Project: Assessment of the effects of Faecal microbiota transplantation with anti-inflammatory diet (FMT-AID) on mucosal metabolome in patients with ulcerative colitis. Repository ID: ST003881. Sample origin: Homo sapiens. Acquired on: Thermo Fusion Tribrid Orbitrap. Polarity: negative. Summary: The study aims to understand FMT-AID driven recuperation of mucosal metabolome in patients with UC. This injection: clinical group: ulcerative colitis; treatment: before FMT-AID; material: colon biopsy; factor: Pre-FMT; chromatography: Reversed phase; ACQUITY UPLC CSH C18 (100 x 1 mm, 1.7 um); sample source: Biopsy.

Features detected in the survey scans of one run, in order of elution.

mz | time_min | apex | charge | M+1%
315.1967 | 10.59 | 3.3e4 | - | -
726.5646 | 10.59 | 3.2e4 | - | -
377.2465 | 10.59 | 2.1e4 | - | -
409.2723 | 10.59 | 2.0e4 | - | -
283.2281 | 10.59 | 1.6e4 | - | -
355.1952 | 10.59 | 1.6e4 | - | -
169.0869 | 10.59 | 1.2e4 | - | -
240.0808 | 10.59 | 8.7e3 | - | -
586.3154 | 10.62 | 6.6e4 | - | -
653.3447 | 10.62 | 4.9e4 | - | -
314.1610 | 10.62 | 4.0e4 | - | -
566.2502 | 10.62 | 2.3e4 | - | -
698.5136 | 10.62 | 1.3e4 | - | -
283.1375 | 10.62 | 1.3e4 | - | -
138.0559 | 10.62 | 9.7e3 | - | -
360.1607 | 10.65 | 7.7e4 | - | -
285.2437 | 10.65 | 4.7e4 | - | -
743.5433 | 10.65 | 2.9e4 | - | -
329.2699 | 10.65 | 1.7e4 | - | -
520.2682 | 10.65 | 9.0e3 | - | -
279.2330 | 10.65 | 7.4e3 | - | -
766.5401 | 10.68 | 8.5e4 | 1 | 51
416.3384 | 10.68 | 4.1e4 | - | -
264.8370 | 10.68 | 2.9e4 | - | -
353.2007 | 10.68 | 2.8e4 | - | -
503.2652 | 10.68 | 2.2e4 | - | -
249.1532 | 10.68 | 2.0e4 | - | -
325.1954 | 10.68 | 1.6e4 | - | -
325.2384 | 10.68 | 1.2e4 | - | -
452.2869 | 10.68 | 1.1e4 | - | -
645.3283 | 10.68 | 1.1e4 | - | -
353.1795 | 10.68 | 1.0e4 | - | -
793.5592 | 10.68 | 7.8e3 | - | -
329.1348 | 10.71 | 1.9e4 | - | -
361.2058 | 10.71 | 1.8e4 | - | -
397.2268 | 10.71 | 1.5e4 | - | -
415.2164 | 10.71 | 9.5e3 | - | -
774.5466 | 10.73 | 2.5e4 | - | -
333.1839 | 10.73 | 2.4e4 | - | -
481.3537 | 10.73 | 2.3e4 | - | -
327.1734 | 10.73 | 1.7e4 | - | -
270.2157 | 10.73 | 1.5e4 | - | -
243.1967 | 10.76 | 5.6e4 | - | -
748.5297 | 10.76 | 3.6e4 | - | -
284.2234 | 10.76 | 2.0e4 | - | -
749.5829 | 10.76 | 1.7e4 | 1 | 55
405.2777 | 10.76 | 1.3e4 | - | -
885.5506 | 10.76 | 1.2e4 | - | -
533.2885 | 10.76 | 1.0e4 | - | -
777.5477 | 10.76 | 1.0e4 | - | -
790.5978 | 10.76 | 1.0e4 | - | -
325.1195 | 10.76 | 1.0e4 | - | -
377.2007 | 10.76 | 7.6e3 | - | -
90.9938 | 10.79 | 3.3e4 | - | -
239.0598 | 10.79 | 2.8e4 | - | -
311.1820 | 10.79 | 1.6e4 | - | -
100.9350 | 10.79 | 9.8e3 | - | -
140.0352 | 10.79 | 9.1e3 | - | -
526.3150 | 10.82 | 1.0e5 | - | -
509.1800 | 10.82 | 3.0e4 | - | -
311.1584 | 10.82 | 1.9e4 | - | -
709.4075 | 10.82 | 1.2e4 | - | -
559.3046 | 10.82 | 8.9e3 | - | -
242.1763 | 10.82 | 8.2e3 | - | -
612.3310 | 10.85 | 5.8e4 | - | -
299.2230 | 10.85 | 5.4e4 | - | -
509.3962 | 10.85 | 4.6e4 | - | -
438.2630 | 10.85 | 3.3e4 | - | -
325.1754 | 10.85 | 1.5e4 | - | -
327.2906 | 10.85 | 1.4e4 | - | -
321.2203 | 10.85 | 1.1e4 | - | -
333.2447 | 10.85 | 8.4e3 | - | -
465.2981 | 10.85 | 8.1e3 | - | -
333.2205 | 10.88 | 7.9e4 | - | -
347.2593 | 10.88 | 6.2e4 | - | -
632.3185 | 10.88 | 4.6e4 | - | -
656.3186 | 10.88 | 1.9e4 | - | -
592.2658 | 10.88 | 1.7e4 | - | -
130.9467 | 10.88 | 7.6e3 | - | -
568.2660 | 10.91 | 8.9e4 | 1 | 32
529.2811 | 10.91 | 5.7e4 | - | -
489.2861 | 10.91 | 4.8e4 | 1 | 32
600.2037 | 10.91 | 2.7e4 | - | -
335.2175 | 10.91 | 2.6e4 | - | -
255.2331 | 10.91 | 1.8e4 | - | -
367.2466 | 10.91 | 1.8e4 | - | -
100.9353 | 10.91 | 8.7e3 | - | -
544.2663 | 10.94 | 4.0e4 | - | -
711.4231 | 10.97 | 9.2e4 | 1 | 43
727.4184 | 10.97 | 5.7e4 | 1 | 45
335.2635 | 10.97 | 2.3e4 | - | -
528.2733 | 10.97 | 1.8e4 | - | -
383.3532 | 10.97 | 1.3e4 | - | -
747.3997 | 10.97 | 1.3e4 | - | -
339.1639 | 10.97 | 9.6e3 | - | -
302.6337 | 10.97 | 9.0e3 | - | -
351.1865 | 10.97 | 8.9e3 | - | -
778.5611 | 11.00 | 9.5e4 | 1 | 52
742.5401 | 11.00 | 6.3e4 | - | -
552.3310 | 11.00 | 4.6e4 | - | -
